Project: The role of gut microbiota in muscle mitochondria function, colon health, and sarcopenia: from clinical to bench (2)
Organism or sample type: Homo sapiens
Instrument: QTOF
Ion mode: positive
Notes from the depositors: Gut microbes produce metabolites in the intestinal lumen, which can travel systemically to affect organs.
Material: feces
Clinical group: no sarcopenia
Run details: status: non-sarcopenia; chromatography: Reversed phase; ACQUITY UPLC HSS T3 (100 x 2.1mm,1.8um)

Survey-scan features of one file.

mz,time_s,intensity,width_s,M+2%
222.1,67,2.9e2,2,-
355.2,67,2.6e2,2,-
116.1,68,1.6e3,4,-
114.1,68,1.5e3,3,-
260.1,68,1.2e3,2,-
158.1,68,1.1e3,4,-
360.2,68,9.9e2,4,-
276.2,68,9.8e2,4,-
274.1,68,9.8e2,2,-
202.1,68,9.1e2,3,-
253.1,68,8.5e2,3,-
181.1,68,7.5e2,2,-
292.1,68,7.3e2,4,-
235.1,68,7.3e2,4,-
163.1,68,6.9e2,4,-
213.1,68,6.7e2,9,-
272.1,68,5.7e2,6,-
272.1,68,5.3e2,9,-
304.1,68,5.1e2,4,-
119.0,68,5.0e2,2,-
343.1,68,5.0e2,4,-
243.1,68,4.9e2,2,-
91.1,68,4.9e2,3,-
152.1,68,4.8e2,5,-
320.2,68,4.3e2,5,-
285.1,68,4.2e2,13,-
270.1,68,4.2e2,11,-
263.1,68,4.2e2,4,-
258.2,68,4.1e2,2,-
325.1,68,4.0e2,5,-
389.2,68,3.9e2,4,-
251.1,68,3.7e2,7,-
271.1,68,3.6e2,14,-
314.1,68,3.4e2,2,-
247.2,68,3.4e2,3,-
156.1,68,3.4e2,2,-
257.1,68,3.1e2,7,-
286.2,68,3.0e2,3,-
358.2,68,2.7e2,2,-
95.1,68,1.4e3,3,-
